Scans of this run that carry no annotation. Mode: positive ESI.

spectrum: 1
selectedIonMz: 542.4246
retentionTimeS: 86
mz: [133.0837, 146.9813, 159.0652, 247.2031, 291.2314, 313.2744, 358.3713, 359.2127, 381.2981, 441.3253, 447.1681, 459.2499, 485.2912, 485.3512, 502.2468, 502.2842, 502.3296, 502.3770, 505.2262, 505.3297, 518.2839, 518.3253, 525.3779, 536.3705]
intensity: [4, 11, 21, 5, 6, 14, 38, 6, 29, 8, 19, 35, 9, 26, 10, 17, 5, 51, 14, 6, 5, 100, 5, 5]

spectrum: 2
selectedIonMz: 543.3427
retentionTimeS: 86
mz: [59.0623, 159.0622, 163.1162, 219.1768, 279.1201, 313.2698, 358.3663, 359.2104, 381.3011, 415.2364, 441.3318, 447.1730, 447.2401, 459.2480, 485.3109, 485.3532, 502.2433, 502.2952, 502.3770, 505.2095, 505.2464, 505.3689, 518.3255, 518.3542, 518.3851, 525.4012, 526.4193, 543.3495]
intensity: [20, 9, 6, 15, 7, 11, 32, 17, 37, 11, 8, 34, 6, 14, 6, 39, 26, 21, 77, 11, 24, 12, 100, 14, 9, 18, 6, 61]

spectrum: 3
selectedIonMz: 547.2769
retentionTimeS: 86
mz: [59.0627, 119.0861, 133.0873, 184.0750, 219.1746, 291.2323, 313.2769, 358.3704, 359.2154, 381.2996, 447.1675, 459.2491, 485.3412, 485.3570, 502.2526, 502.3153, 502.3774, 505.3234, 518.3270, 518.3717, 526.4006, 530.3787, 542.3973, 543.2175, 543.3360, 543.3652, 543.4163, 547.2814]
intensity: [37, 36, 18, 23, 20, 12, 10, 33, 12, 35, 16, 43, 14, 11, 18, 12, 33, 20, 82, 19, 10, 46, 21, 11, 65, 22, 28, 100]

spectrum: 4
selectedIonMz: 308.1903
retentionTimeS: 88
mz: [151.0948, 175.1516, 193.1587, 227.2008, 243.1919, 253.1883, 256.2361, 257.2140, 267.1493, 273.1094, 273.1782, 285.1745, 291.2522, 303.1763, 303.1974, 306.2477]
intensity: [7, 8, 9, 31, 16, 6, 11, 13, 6, 8, 100, 27, 5, 9, 8, 15]

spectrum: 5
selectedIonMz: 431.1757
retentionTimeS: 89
mz: [59.0635, 159.1161, 185.0843, 205.1186, 225.0896, 239.1493, 259.1574, 273.1794, 286.1833, 300.2657, 303.1828, 304.1873, 329.1566, 335.1261, 355.2080, 368.1829, 372.2402, 372.2806, 375.1631, 377.1709, 377.2834, 393.3233, 403.2062, 403.2297, 403.3992, 410.2610, 410.2924, 410.3470]
intensity: [20, 29, 19, 14, 18, 30, 16, 20, 15, 14, 23, 19, 31, 32, 22, 15, 15, 18, 16, 100, 15, 91, 22, 14, 23, 36, 25, 78]

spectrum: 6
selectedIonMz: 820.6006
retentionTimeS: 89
mz: [133.0857, 147.0795, 165.0895, 177.1128, 221.1404, 247.2023, 315.1830, 335.1207, 335.2524, 355.1860, 375.1038, 375.1235, 377.1730, 377.2187, 393.3170, 403.2598, 410.1826, 410.2784, 410.3436, 431.1776, 431.2690, 431.3410, 441.3199, 458.3448, 635.3790, 635.4075, 803.5922, 820.5941]
intensity: [10, 3, 5, 6, 2, 5, 19, 2, 3, 2, 2, 3, 12, 2, 8, 2, 3, 5, 4, 23, 5, 3, 30, 34, 6, 3, 2, 100]

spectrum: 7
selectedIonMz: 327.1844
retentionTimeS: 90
mz: [59.0626, 81.0718, 98.9918, 119.0832, 133.0649, 133.1050, 141.0689, 142.0776, 152.0637, 153.0701, 155.0944, 157.0992, 174.9935, 189.1255, 217.1948, 233.0272, 250.9947, 267.1593, 277.2344, 285.1727, 303.1835, 309.2379, 309.2724, 310.2304]
intensity: [25, 4, 7, 20, 100, 5, 86, 100, 15, 11, 6, 45, 24, 77, 13, 5, 27, 11, 8, 47, 58, 8, 12, 42]

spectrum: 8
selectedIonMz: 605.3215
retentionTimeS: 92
mz: [59.0626, 371.2292, 522.3583, 539.4149, 556.4420, 590.4260, 605.3229]
intensity: [7, 34, 10, 4, 100, 12, 43]

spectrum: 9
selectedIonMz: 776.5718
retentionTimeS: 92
mz: [133.0853, 547.3291, 556.4437, 605.3256, 605.4222, 732.5497, 776.5757]
intensity: [4, 18, 17, 11, 24, 100, 34]

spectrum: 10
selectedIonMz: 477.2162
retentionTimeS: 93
mz: [165.0308, 183.0414, 229.0036, 301.1436, 314.3399, 341.2738, 383.3312, 400.3432, 435.1697, 477.2197]
intensity: [6, 10, 16, 7, 49, 6, 18, 100, 27, 11]

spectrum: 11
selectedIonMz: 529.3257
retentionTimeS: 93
mz: [59.0624, 133.0859, 177.1121, 327.2023, 495.3914, 496.3389, 512.4179, 529.3282]
intensity: [4, 6, 6, 52, 12, 33, 100, 10]

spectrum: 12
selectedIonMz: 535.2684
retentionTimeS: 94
mz: [59.0628, 327.2005, 495.3845, 496.3423, 512.4149, 529.3234]
intensity: [14, 40, 7, 28, 100, 10]

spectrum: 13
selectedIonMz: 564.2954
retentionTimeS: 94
mz: [119.0848, 327.2023, 496.3425, 512.4118, 529.3436, 535.2695, 546.3607, 546.4143, 547.2728, 561.2989, 561.3987, 564.2994]
intensity: [19, 9, 9, 32, 6, 9, 10, 5, 25, 9, 100, 13]

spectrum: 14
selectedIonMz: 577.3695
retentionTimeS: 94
mz: [279.1227, 327.2084, 496.3492, 512.4170, 529.3509, 529.3809, 535.2708, 546.3572, 546.3985, 547.2696, 561.2914, 561.4005, 564.2869, 564.3126, 564.4410, 577.3727]
intensity: [5, 6, 4, 30, 6, 4, 9, 9, 6, 36, 7, 100, 5, 10, 4, 85]

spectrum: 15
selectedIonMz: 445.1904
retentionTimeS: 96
mz: [346.2748, 367.1967, 389.1317, 426.3573, 445.1916]
intensity: [30, 10, 5, 100, 14]

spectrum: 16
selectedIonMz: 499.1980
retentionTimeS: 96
mz: [250.9855, 283.1748, 426.3604, 451.3647, 457.1497, 468.3882, 473.2593, 473.3455, 499.2007]
intensity: [5, 38, 6, 15, 25, 73, 48, 100, 85]

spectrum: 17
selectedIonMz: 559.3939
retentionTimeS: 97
mz: [59.0631, 283.1747, 451.3638, 457.1540, 468.3907, 473.2626, 473.3466, 499.2019, 499.3490, 533.3460, 559.4006]
intensity: [5, 8, 6, 20, 23, 15, 37, 60, 8, 100, 4]

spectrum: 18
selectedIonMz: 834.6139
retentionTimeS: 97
mz: [133.0864, 177.1112, 415.2503, 459.2783, 600.4674, 635.3812, 644.4943, 834.6135]
intensity: [6, 6, 20, 24, 77, 9, 100, 92]

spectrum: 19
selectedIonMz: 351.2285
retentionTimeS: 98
mz: [59.0620, 84.0830, 119.0845, 125.0973, 127.0814, 133.0635, 135.1222, 139.0776, 145.0970, 151.0235, 151.0934, 157.0995, 157.1208, 167.1479, 201.1276, 209.0964, 263.1557, 283.1154, 283.1808, 283.2138, 283.2321, 283.2569, 283.2782]
intensity: [34, 9, 14, 11, 22, 25, 19, 15, 16, 16, 6, 12, 4, 13, 53, 5, 11, 19, 22, 100, 33, 61, 11]

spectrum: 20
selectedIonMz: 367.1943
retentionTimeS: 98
mz: [56.9692, 88.1136, 89.1154, 163.0358, 201.1220, 201.1341, 209.0518, 237.0838, 237.1207, 265.1307, 279.0916, 280.0975, 283.1461, 283.1665, 283.2198, 351.0834, 351.1099, 351.1943, 351.2294, 351.2972, 367.1955]
intensity: [1, 20, 6, 1, 2, 1, 1, 1, 1, 2, 1, 1, 1, 2, 8, 1, 1, 5, 20, 1, 100]

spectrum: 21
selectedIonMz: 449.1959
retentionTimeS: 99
mz: [133.0856, 177.1127, 239.1488, 367.1969, 407.2643, 407.3385, 424.3642]
intensity: [6, 6, 100, 27, 4, 42, 78]

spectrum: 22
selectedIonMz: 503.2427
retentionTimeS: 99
mz: [59.0633, 88.1183, 119.0866, 133.0651, 135.0798, 239.1502, 284.1799, 313.2742, 351.2211, 367.1989, 383.1873, 393.2390, 407.3205, 407.3384, 415.2238, 424.3625, 449.1755, 449.2007, 449.2271, 449.3414, 454.1687, 454.1986, 454.3031, 454.3685, 471.2769, 471.3626, 471.4014, 503.2394]
intensity: [46, 6, 29, 7, 8, 57, 6, 61, 13, 40, 5, 7, 16, 42, 13, 90, 7, 34, 10, 9, 27, 14, 100, 10, 54, 16, 11, 50]

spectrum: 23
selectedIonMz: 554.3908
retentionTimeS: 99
mz: [119.0863, 133.0663, 184.0737, 235.1483, 237.1646, 239.1521, 279.1209, 297.1357, 309.1399, 313.2754, 367.1952, 399.2153, 407.3414, 413.2004, 415.2054, 424.2813, 424.3636, 449.2022, 454.1770, 454.2958, 471.2741, 496.3374, 503.2372, 503.2812, 533.2875, 550.3154, 550.3675, 550.4061]
intensity: [14, 6, 30, 12, 34, 15, 10, 9, 10, 14, 11, 7, 20, 13, 10, 6, 34, 19, 8, 40, 23, 48, 36, 8, 100, 79, 7, 14]

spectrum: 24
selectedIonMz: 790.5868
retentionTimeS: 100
mz: [133.0863, 177.1119, 547.3342, 591.3578, 746.5662, 790.5900]
intensity: [6, 6, 18, 11, 100, 95]

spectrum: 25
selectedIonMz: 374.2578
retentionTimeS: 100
mz: [119.0806, 123.1158, 130.9347, 133.0713, 135.1142, 137.1282, 149.1289, 239.1658, 252.2817, 253.1717, 264.2611, 265.2618, 282.2803, 282.3060, 283.2647, 293.2422, 300.1985, 300.2683, 300.2888, 300.3038, 301.2380, 307.2697, 325.2326, 339.2788, 357.2598, 357.2789, 358.2426, 359.2224]
intensity: [8, 8, 6, 7, 13, 9, 6, 13, 12, 8, 8, 17, 100, 18, 40, 6, 22, 5, 15, 7, 6, 14, 12, 18, 9, 5, 5, 7]

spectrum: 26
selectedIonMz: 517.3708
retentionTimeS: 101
mz: [184.0731, 429.3198, 492.3482, 510.3578, 517.3724]
intensity: [79, 9, 5, 100, 56]

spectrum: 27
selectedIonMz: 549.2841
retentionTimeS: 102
mz: [59.0629, 184.0729, 504.3470, 510.3581, 517.3705, 522.3578, 549.2833]
intensity: [7, 42, 7, 20, 26, 100, 27]

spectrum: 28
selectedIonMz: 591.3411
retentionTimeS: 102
mz: [59.0628, 177.1111, 371.2263, 510.3603, 517.3780, 522.3571, 539.4196, 549.2884, 556.4435, 591.3457]
intensity: [7, 5, 34, 8, 7, 32, 9, 11, 100, 26]

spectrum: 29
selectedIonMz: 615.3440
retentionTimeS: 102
mz: [59.0631, 371.2274, 510.3583, 517.3649, 522.3572, 539.4169, 549.2736, 556.4402, 591.3420, 615.3466]
intensity: [10, 24, 7, 5, 28, 9, 6, 100, 30, 36]

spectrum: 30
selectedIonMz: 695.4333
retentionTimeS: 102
mz: [367.1916, 371.2321, 510.3644, 517.3679, 522.3548, 539.4168, 549.2892, 556.4420, 580.5266, 591.3395, 615.3471, 615.4799]
intensity: [13, 24, 6, 9, 31, 9, 9, 100, 5, 43, 64, 7]

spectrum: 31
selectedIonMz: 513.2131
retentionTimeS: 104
mz: [59.0625, 133.0857, 183.0410, 184.0736, 229.0032, 250.9846, 314.3382, 327.2015, 328.2061, 379.1074, 435.1700, 457.1489, 477.2182, 478.3250, 491.2234, 491.3228, 496.3397, 496.4192, 513.2150]
intensity: [4, 13, 8, 34, 27, 6, 9, 14, 15, 13, 81, 51, 30, 5, 6, 6, 100, 7, 22]

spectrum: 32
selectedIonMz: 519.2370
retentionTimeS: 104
mz: [59.0624, 184.0733, 228.9971, 250.9841, 314.3423, 327.2014, 328.2101, 382.3028, 409.1546, 435.1684, 457.1533, 458.1412, 459.1504, 477.2144, 477.2352, 491.2316, 496.3400, 496.3936, 496.4189, 513.2153, 513.2944, 513.3690, 513.4204, 515.1675, 515.2798, 515.3211, 515.4440, 519.2415]
intensity: [15, 14, 5, 10, 8, 17, 9, 9, 5, 65, 69, 5, 8, 21, 5, 5, 79, 8, 10, 37, 7, 16, 93, 100, 5, 16, 7, 29]

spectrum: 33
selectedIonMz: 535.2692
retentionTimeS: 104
mz: [59.0628, 327.1993, 328.2062, 382.2985, 435.1704, 457.1537, 477.2129, 496.3389, 496.3923, 513.2156, 513.4209, 515.1782, 519.2473, 519.3339, 519.3694, 535.2692]
intensity: [60, 3, 2, 3, 13, 12, 7, 18, 3, 6, 17, 20, 7, 5, 4, 100]

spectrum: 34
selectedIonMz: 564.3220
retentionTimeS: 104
mz: [88.1121, 413.2028, 435.1718, 457.1513, 496.3430, 513.2236, 513.4230, 515.1769, 535.2685, 547.2699, 564.3216]
intensity: [15, 5, 8, 9, 10, 5, 14, 11, 100, 6, 21]

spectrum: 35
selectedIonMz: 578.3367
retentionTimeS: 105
mz: [88.1129, 279.1267, 413.1981, 435.1739, 457.1520, 477.2215, 496.3506, 513.4119, 515.1763, 519.2532, 519.3743, 535.2682, 535.3466, 547.2792, 564.3300]
intensity: [6, 6, 7, 9, 10, 7, 11, 13, 13, 6, 5, 100, 6, 5, 39]

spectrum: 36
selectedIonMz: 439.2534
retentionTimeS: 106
mz: [195.1220, 363.3098, 380.3390, 385.2935, 421.2327, 421.3251, 421.3615, 439.2480]
intensity: [19, 30, 21, 100, 5, 4, 4, 11]

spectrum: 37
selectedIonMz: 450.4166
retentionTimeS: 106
mz: [88.1131, 195.1220, 207.0978, 263.1264, 305.1755, 363.3102, 380.3394, 385.2924, 421.2126, 421.2647, 421.3051, 421.3605, 439.1842, 439.2129, 439.2493, 439.3265, 439.3756, 450.4192]
intensity: [14, 20, 5, 6, 6, 44, 17, 100, 5, 6, 7, 13, 5, 12, 30, 5, 5, 14]

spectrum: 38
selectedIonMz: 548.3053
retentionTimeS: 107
mz: [184.0734, 259.0095, 327.2857, 385.2946, 457.1511, 473.2639, 489.2356, 499.1974, 532.3348, 538.3505, 548.3121]
intensity: [19, 5, 11, 6, 18, 33, 5, 39, 100, 19, 29]

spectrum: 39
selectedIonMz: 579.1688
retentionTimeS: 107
mz: [88.1132, 184.0719, 301.1413, 327.2869, 385.2942, 457.1509, 473.2610, 489.2402, 499.2009, 531.1923, 532.3363, 538.3481, 548.3063, 548.3755, 549.1489, 579.1633]
intensity: [4, 16, 100, 10, 8, 18, 30, 13, 44, 5, 100, 17, 41, 7, 5, 16]

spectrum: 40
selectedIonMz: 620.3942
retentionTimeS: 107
mz: [415.2547, 614.4853]
intensity: [31, 100]

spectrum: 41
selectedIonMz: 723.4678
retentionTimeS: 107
mz: [415.2515, 614.4864, 620.4406, 723.4678]
intensity: [28, 100, 27, 38]

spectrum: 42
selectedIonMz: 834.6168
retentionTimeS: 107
mz: [133.0858, 415.2529, 614.4834, 620.4421, 635.3804, 723.4668, 834.6162]
intensity: [4, 18, 93, 24, 9, 80, 100]

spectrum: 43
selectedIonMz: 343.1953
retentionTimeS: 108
mz: [151.0957, 317.2000, 319.2825, 336.1310, 336.3087, 340.1932, 341.0912, 341.2654, 343.1949]
intensity: [47, 4, 41, 5, 19, 4, 14, 100, 96]

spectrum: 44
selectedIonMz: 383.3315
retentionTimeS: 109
mz: [119.0835, 151.0950, 195.1228, 251.0486, 299.1931, 301.1372, 302.1432, 317.1976, 319.2868, 336.1313, 336.3134, 341.0873, 341.0969, 341.1597, 341.1845, 341.2676, 341.3015, 343.1927, 343.2748, 361.2077, 363.1704, 363.2107, 363.2514, 363.2739, 363.2914, 363.3111, 383.3309]
intensity: [9, 15, 20, 17, 4, 40, 11, 5, 23, 5, 21, 7, 9, 4, 5, 76, 6, 100, 10, 7, 6, 5, 8, 6, 14, 12, 88]

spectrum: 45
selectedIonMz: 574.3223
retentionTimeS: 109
mz: [133.0861, 149.0231, 177.1123, 205.0854, 279.1581, 371.2280, 492.3402, 553.4310, 570.4587]
intensity: [5, 6, 5, 5, 13, 36, 18, 5, 100]

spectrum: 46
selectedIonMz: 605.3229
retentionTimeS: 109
mz: [149.0224, 205.0861, 279.1576, 371.2283, 492.3449, 553.4347, 557.2919, 570.4565]
intensity: [11, 9, 20, 29, 15, 4, 7, 100]

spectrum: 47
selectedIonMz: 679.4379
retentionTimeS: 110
mz: [279.1608, 371.2270, 492.3459, 570.4542, 605.3267, 663.4629, 679.4386]
intensity: [5, 10, 7, 40, 4, 100, 55]

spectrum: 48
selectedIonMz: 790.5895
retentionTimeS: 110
mz: [547.3328, 663.4666, 679.4396, 746.5637, 790.5851]
intensity: [17, 7, 9, 100, 43]

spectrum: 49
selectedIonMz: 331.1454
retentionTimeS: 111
mz: [91.0554, 149.0219, 150.0262, 205.0973, 220.1239, 235.1468, 237.1633, 254.2470, 272.2597, 313.1353, 314.1462, 322.2157, 322.2748, 331.1459]
intensity: [6, 12, 5, 8, 63, 100, 4, 35, 21, 7, 5, 6, 52, 10]

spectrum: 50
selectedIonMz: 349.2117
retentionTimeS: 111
mz: [149.0207, 205.1027, 220.1242, 235.1478, 236.1514, 254.2471, 272.2599, 322.2729, 331.1430, 331.2103, 349.2126]
intensity: [6, 10, 98, 100, 5, 23, 14, 34, 13, 15, 64]

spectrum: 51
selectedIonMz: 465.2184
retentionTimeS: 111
mz: [119.0861, 147.0207, 159.0202, 165.0307, 183.0409, 197.0724, 213.0479, 220.1255, 223.1444, 229.0031, 235.1483, 236.1575, 237.1640, 254.2498, 272.2576, 322.2845, 331.1465, 349.2136, 349.2728, 379.1153, 417.1634, 433.7699, 435.1701]
intensity: [6, 9, 5, 30, 35, 6, 5, 21, 5, 61, 54, 4, 9, 5, 5, 4, 16, 35, 4, 4, 5, 7, 100]

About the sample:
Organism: Mus musculus
Time: 1 year old
Material: retinal tissue
Genotype: Abca1/Abcg1 double knockout, cone specific
Dataset: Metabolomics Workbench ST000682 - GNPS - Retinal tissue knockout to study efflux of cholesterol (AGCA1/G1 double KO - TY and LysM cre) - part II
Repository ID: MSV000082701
